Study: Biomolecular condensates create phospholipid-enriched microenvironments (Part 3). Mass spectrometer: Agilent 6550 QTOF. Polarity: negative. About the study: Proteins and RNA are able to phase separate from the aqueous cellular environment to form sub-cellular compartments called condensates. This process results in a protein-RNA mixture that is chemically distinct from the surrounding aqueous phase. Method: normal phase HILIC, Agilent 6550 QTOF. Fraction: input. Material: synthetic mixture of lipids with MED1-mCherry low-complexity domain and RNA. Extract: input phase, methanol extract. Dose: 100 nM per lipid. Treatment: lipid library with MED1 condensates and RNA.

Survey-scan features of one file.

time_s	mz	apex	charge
12	1021.958	2.9e3	-
15	228.940	3.5e3	-
17	994.935	3.2e3	-
21	988.928	2.8e3	-
25	1094.929	3.5e3	-
25	824.982	3.1e3	-
37	389.072	4.1e4	-
37	378.040	3.9e4	-
37	400.030	3.9e4	-
37	99.009	3.6e4	-
37	170.993	3.5e4	-
37	331.024	3.3e4	-
37	372.033	3.3e4	-
38	431.087	4.1e4	-
38	297.279	3.5e4	-
38	950.157	3.0e4	-
38	259.003	2.7e4	-
38	323.188	2.6e4	-
39	154.948	3.2e4	-
39	142.996	3.1e4	-
39	135.971	3.1e4	-
39	171.068	3.0e4	-
39	129.092	2.7e4	-
40	277.180	3.6e4	-
40	199.170	3.6e4	-
41	244.989	3.1e4	-
41	159.066	3.1e4	-
41	100.934	3.0e4	-
41	299.031	2.9e4	-
42	143.082	4.0e4	-
43	171.139	3.8e4	-
43	272.064	3.5e4	-
43	370.055	3.3e4	-
43	226.994	3.2e4	-
43	307.077	3.0e4	-
44	192.991	3.0e4	-
45	621.130	4.0e4	-
45	100.004	3.7e4	-
45	220.989	3.7e4	-
45	143.108	3.4e4	-
46	39.004	3.2e4	-
47	352.044	3.6e4	-
47	319.114	2.8e4	-
52	98.949	3.6e4	-
53	411.242	3.8e4	-
55	645.299	4.1e4	-
55	673.324	4.0e4	-
55	643.310	3.8e4	-
55	659.309	3.7e4	-
55	687.338	3.5e4	-
61	318.981	3.5e4	-
66	342.002	2.6e4	-
68	152.987	3.9e4	-
68	659.333	2.6e4	-
69	410.161	2.8e4	-
70	245.986	2.8e4	-
70	146.986	2.3e4	-
71	417.074	4.1e4	-
71	601.192	4.0e4	-
71	298.035	3.4e4	-
71	396.145	3.2e4	-
71	282.040	3.2e4	-
71	445.132	2.5e4	-
71	437.167	2.5e4	-
71	423.151	2.5e4	-
71	982.992	2.4e4	-
71	459.148	2.3e4	-
71	375.975	2.1e4	-
71	295.135	2.0e4	-
71	115.921	1.7e4	-
72	162.914	3.2e4	-
72	197.049	2.9e4	-
72	283.945	1.9e4	-
72	294.984	1.7e4	-
72	181.017	1.4e4	-
73	971.571	3.7e4	-
73	211.028	2.7e4	-
73	342.005	2.4e4	-
73	244.989	2.2e4	-
73	423.941	1.4e4	-
73	441.008	1.2e4	-
74	194.990	4.1e4	-
74	461.107	3.5e4	-
74	283.112	2.9e4	-
74	130.993	2.8e4	-
74	213.043	2.5e4	-
74	199.027	2.4e4	-
74	326.993	2.0e4	-
74	276.996	1.9e4	-
74	447.091	1.9e4	-
74	475.122	1.8e4	-
74	259.001	1.7e4	-
74	239.058	1.6e4	-
74	340.005	1.6e4	-
74	195.032	1.5e4	-
74	359.002	1.5e4	-
74	180.990	1.4e4	-
75	477.115	3.4e4	-
75	199.061	3.4e4	-
75	427.995	3.0e4	-
75	206.012	2.1e4	-
75	1035.995	2.0e4	-
75	175.061	1.7e4	-
75	373.011	1.7e4	-
75	191.002	1.2e4	-
76	155.866	3.3e4	-
76	273.132	2.2e4	-
76	347.007	1.6e4	-
77	737.329	4.0e4	1
77	765.366	3.0e4	-
77	962.326	2.7e4	-
77	720.369	2.3e4	-
77	995.334	2.2e4	-
78	785.344	3.6e4	-
78	680.303	2.2e4	-
78	652.270	2.0e4	-
79	257.939	3.5e4	-
79	958.055	3.1e4	-
79	183.003	3.1e4	-
79	630.206	3.1e4	-
79	955.988	2.4e4	-
79	943.372	2.2e4	-
79	562.226	2.2e4	-
79	597.177	2.1e4	-
79	415.208	1.8e4	-
79	935.309	1.7e4	-
80	818.487	3.3e4	1
80	701.251	3.0e4	-
80	702.260	2.7e4	-
80	931.038	2.3e4	-
80	674.233	2.2e4	-
80	356.171	2.0e4	-
80	773.308	1.9e4	-
80	218.965	1.4e4	-
80	289.257	1.3e4	-
81	698.286	4.0e4	-
81	745.277	1.9e4	-
81	771.293	1.6e4	-
82	671.265	3.5e4	1
82	479.223	3.2e4	-
82	596.333	3.1e4	-
82	564.343	2.5e4	-
82	250.146	1.8e4	-
82	588.256	1.8e4	-
83	205.160	2.7e4	-
83	235.006	2.5e4	-
83	572.260	2.0e4	-
83	518.217	1.6e4	-
83	369.059	1.4e4	-
83	619.277	1.3e4	-
84	337.142	4.1e4	-
84	415.008	3.4e4	-
84	530.250	2.7e4	-
84	383.157	2.3e4	-
84	396.999	1.9e4	-
84	419.230	1.7e4	-
85	386.995	2.0e4	-
85	546.250	1.8e4	-
86	367.285	2.9e4	-
86	187.098	2.2e4	-
86	672.404	1.7e4	-
86	714.451	1.5e4	-
87	365.244	4.1e4	-
87	700.435	3.2e4	1
87	355.062	2.9e4	-
87	339.253	2.9e4	-
87	535.246	2.8e4	-
87	380.084	2.3e4	-
87	185.023	2.2e4	-
87	280.152	2.0e4	-
87	327.217	1.9e4	-
87	193.088	1.8e4	-
87	421.225	1.8e4	-
87	359.975	1.5e4	-
87	387.991	1.4e4	-
88	303.991	3.9e4	-
88	341.161	3.5e4	-
88	313.165	2.4e4	-
88	519.016	2.4e4	-
88	362.172	2.3e4	-
88	369.300	2.2e4	-
88	434.267	1.7e4	-
88	367.236	1.6e4	-
88	442.212	1.5e4	-
88	671.158	1.5e4	-
88	137.892	1.3e4	-
88	408.022	1.3e4	-
88	63.993	1.2e4	-
89	271.228	3.2e4	-
89	488.235	3.1e4	-
89	551.241	2.8e4	-
89	157.124	2.6e4	-
89	355.285	2.3e4	-
89	241.144	2.0e4	-
89	341.232	1.4e4	-
89	341.008	1.3e4	-
90	341.269	3.4e4	-
90	356.171	3.4e4	-
90	377.246	2.8e4	-
90	540.294	2.6e4	-
90	347.198	2.3e4	-
90	386.285	2.2e4	-
90	343.134	2.1e4	-
90	463.218	2.1e4	-
90	327.253	2.1e4	-
90	311.221	1.9e4	-
90	271.155	1.8e4	-
90	257.139	1.8e4	-
90	361.144	1.6e4	-
90	354.010	1.6e4	-
90	405.013	1.2e4	-
91	313.238	3.4e4	-
91	351.226	3.4e4	-
91	420.178	3.1e4	-
91	207.139	3.0e4	-
91	349.211	2.7e4	-
91	223.134	2.3e4	-
91	315.254	2.3e4	-
91	137.025	2.2e4	-
91	285.207	2.1e4	-
91	132.901	1.8e4	-
91	340.004	1.6e4	-
91	237.149	1.6e4	-
91	464.102	1.2e4	-
91	429.016	1.2e4	-
91	477.116	1.2e4	-
92	629.146	3.9e4	-
92	465.296	3.8e4	-
92	420.022	2.9e4	-
92	209.155	2.6e4	-
92	365.014	2.2e4	-
92	402.278	1.9e4	-
92	219.103	1.9e4	-
92	185.012	1.7e4	-
92	499.102	1.6e4	-
92	287.149	1.5e4	-
92	631.146	1.5e4	-
92	418.272	1.4e4	-
92	294.986	1.3e4	-
93	363.160	2.5e4	-
93	218.965	2.5e4	-
93	118.993	2.3e4	-
93	556.288	2.1e4	-
93	185.027	2.0e4	-
93	346.160	2.0e4	-
93	422.019	2.0e4	-
93	300.010	1.9e4	-
93	301.032	1.8e4	-
93	349.142	1.8e4	-
93	130.993	1.7e4	-
93	116.929	1.7e4	-
93	373.013	1.6e4	-
93	226.994	1.5e4	-
93	447.031	1.4e4	-
93	343.002	1.4e4	-
93	180.990	1.3e4	-
93	227.092	1.3e4	-
93	230.994	1.1e4	-
94	135.895	4.0e4	-
94	420.287	4.0e4	-
94	406.304	3.8e4	-
94	431.220	3.2e4	1
94	509.325	3.1e4	-
94	308.186	2.6e4	-
94	484.232	2.3e4	-
94	335.040	2.1e4	-
94	314.064	2.1e4	-
94	155.072	2.1e4	-
94	276.999	2.0e4	-
94	347.010	1.8e4	-
94	243.087	1.7e4	-
94	202.988	1.6e4	-
94	365.206	1.6e4	-
94	329.233	1.6e4	-
94	358.022	1.6e4	-
94	273.131	1.6e4	-
94	255.086	1.5e4	-
94	351.131	1.4e4	-
94	201.994	1.3e4	-
94	359.008	1.2e4	-
94	392.019	1.2e4	-
94	436.277	1.1e4	-
94	239.060	1.1e4	-
94	319.114	1.1e4	-
95	289.169	3.9e4	-
95	391.010	3.1e4	-
95	426.996	2.8e4	-
95	171.067	2.6e4	-
95	621.129	2.5e4	-
95	514.036	2.5e4	-
95	329.039	2.2e4	-
95	273.096	2.0e4	-
95	399.178	1.8e4	-
95	467.039	1.7e4	-
95	307.095	1.6e4	-
95	466.043	1.4e4	-
95	140.987	1.4e4	-
95	692.399	1.2e4	-
95	356.033	1.2e4	-
95	289.013	1.2e4	-
95	693.396	1.2e4	-
96	386.947	3.9e4	-
96	328.169	3.1e4	-
96	261.021	2.7e4	-
96	658.064	2.1e4	-
96	342.024	2.0e4	-
96	132.955	1.8e4	-
96	135.972	1.6e4	-
96	353.137	1.6e4	-
96	308.027	1.6e4	-
96	330.164	1.6e4	-
96	162.020	1.6e4	-
96	457.218	1.5e4	-
96	580.093	1.4e4	-
96	225.043	1.4e4	-
96	310.029	1.3e4	-
96	454.020	1.3e4	-
96	469.220	1.2e4	-
97	340.046	4.1e4	-
97	627.137	3.4e4	-
97	518.016	3.3e4	-
97	270.208	3.2e4	-
97	235.004	3.2e4	-
97	381.009	2.9e4	-
97	298.034	2.4e4	-
97	257.019	2.3e4	-
97	358.055	2.0e4	-
97	248.021	1.9e4	-
97	941.209	1.7e4	-
97	253.075	1.7e4	-
97	328.034	1.7e4	-
97	146.966	1.7e4	-
97	383.013	1.6e4	-
97	181.017	1.3e4	-
98	352.980	3.4e4	-
98	215.092	2.5e4	-
98	530.011	2.2e4	-
98	316.041	2.0e4	-
98	418.064	1.9e4	-
98	325.045	1.9e4	-
98	173.054	1.8e4	-
98	197.013	1.6e4	-
98	161.021	1.5e4	-
98	448.033	1.5e4	-
98	243.123	1.5e4	-
98	266.029	1.3e4	-
98	126.905	1.3e4	-
100	553.026	3.9e4	-
100	554.025	3.5e4	-
101	427.030	3.2e4	-
110	276.007	4.0e4	-
110	252.942	3.8e4	-
112	257.925	3.3e4	-
112	319.115	2.8e4	-
113	198.992	2.9e4	-
114	121.030	3.5e4	-
116	263.012	3.4e4	-
116	253.145	2.6e4	-
116	222.950	2.3e4	-
118	252.016	4.0e4	-
118	353.084	3.5e4	-
118	197.014	3.3e4	-
118	235.006	2.9e4	-
118	132.954	2.7e4	-
118	255.037	2.6e4	-
118	245.103	2.6e4	-
118	391.009	2.3e4	-
118	313.238	2.2e4	-
118	298.036	2.2e4	-
119	96.960	3.9e4	-
119	340.045	3.8e4	-
119	182.022	3.6e4	-
119	358.053	3.1e4	-
119	371.162	2.2e4	-
120	68.996	2.7e4	-
121	325.044	2.7e4	-
121	346.159	2.6e4	-
122	194.906	2.4e4	-
123	331.919	3.9e4	-
123	342.003	3.6e4	-
123	328.169	3.3e4	-
123	276.932	3.1e4	-
124	329.922	3.5e4	-
125	228.161	3.8e4	-
125	252.942	3.0e4	-
125	144.992	2.3e4	-
127	280.151	3.3e4	-
127	279.039	3.2e4	-
131	807.544	1.8e4	-
133	314.064	1.7e4	-
134	321.967	1.7e4	-
135	809.561	3.2e4	-
136	218.942	2.4e4	-
136	220.940	1.5e4	-
139	195.977	2.4e4	-
139	242.133	1.9e4	-
139	248.026	1.8e4	-
141	197.972	1.6e4	-
143	276.014	3.0e4	-
144	89.970	2.2e4	-
